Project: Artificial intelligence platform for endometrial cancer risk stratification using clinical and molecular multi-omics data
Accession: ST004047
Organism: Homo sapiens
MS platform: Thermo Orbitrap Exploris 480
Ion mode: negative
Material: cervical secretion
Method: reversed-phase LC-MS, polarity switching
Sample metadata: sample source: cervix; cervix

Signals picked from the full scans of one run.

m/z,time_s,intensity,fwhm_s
255.114,322,2.4e5,3
83.025,322,1.7e6,3
1056.504,322,7.5e5,3
285.035,322,6.2e5,12
233.043,322,6.1e5,11
227.092,322,5.8e5,9
558.329,322,3.1e5,3
1067.998,322,3.0e5,4
149.061,322,2.9e5,5
155.002,322,2.5e5,37
93.035,322,2.4e5,9
313.128,322,2.2e5,4
570.794,323,2.8e6,3
189.017,323,9.8e5,11
541.265,323,5.2e5,8
137.036,323,3.6e5,4
207.012,324,9.1e5,5
430.171,324,7.2e5,3
451.256,324,5.8e5,3
157.087,324,4.6e5,7
581.785,324,3.4e5,3
77.040,324,3.3e5,9
429.054,324,2.9e5,9
206.155,324,2.3e5,3
345.044,324,2.2e5,10
151.040,324,7.8e5,5
482.185,324,5.5e5,3
243.124,324,5.0e5,8
341.034,324,3.8e5,9
166.994,324,3.7e5,299
511.057,324,2.4e5,10
83.025,325,1.7e6,3
179.035,325,7.4e5,4
554.346,325,3.5e5,5
315.175,325,2.4e5,4
103.040,326,1.2e6,19
405.176,326,3.0e5,3
247.059,326,2.2e5,9
125.097,326,1.2e6,4
269.150,326,7.7e5,5
353.098,326,4.1e5,3
168.030,326,3.3e5,3
439.160,326,2.2e5,5
212.129,327,1.0e6,3
564.246,327,7.6e5,3
291.082,327,6.3e5,4
237.067,327,3.5e5,3
285.065,327,3.0e5,4
373.085,327,2.5e5,3
221.082,327,2.4e5,3
223.028,328,1.2e6,4
388.187,328,5.3e5,3
168.103,328,3.2e5,4
259.955,330,9.6e5,4
73.029,330,7.4e5,3
183.103,330,5.4e5,5
183.005,330,1.3e6,5
241.108,330,2.4e5,5
155.036,331,2.8e5,3
173.118,332,8.2e5,4
143.108,332,2.7e5,5
542.225,332,5.6e5,4
145.087,333,5.3e5,5
230.064,333,2.3e5,4
116.972,334,5.2e5,3
539.249,334,7.4e5,4
228.070,334,2.9e5,4
73.029,335,6.4e5,11
437.150,335,4.5e5,3
576.249,335,4.0e5,3
425.275,335,3.7e5,7
840.425,335,3.4e5,4
212.129,336,2.5e5,4
451.248,336,2.5e5,7
348.148,336,2.3e5,2
116.972,336,5.0e5,5
505.267,336,3.7e5,3
103.040,337,1.1e6,7
174.002,337,1.1e6,50
789.360,337,6.6e5,4
249.098,337,5.1e5,4
385.169,337,3.8e5,4
299.026,337,2.3e5,3
96.960,338,2.7e6,13
214.145,338,2.6e6,4
253.106,338,8.4e5,5
101.061,338,7.5e5,7
150.002,338,3.2e5,5
329.175,338,2.7e5,3
236.127,338,2.4e5,3
162.056,338,2.5e5,4
199.097,339,2.4e5,10
242.988,342,1.1e6,6
199.007,342,2.8e5,5
112.986,342,4.4e5,3
225.113,342,4.2e5,7
355.224,342,3.9e5,3
185.118,343,4.4e5,12
226.181,343,4.1e5,3
125.097,343,2.4e5,4
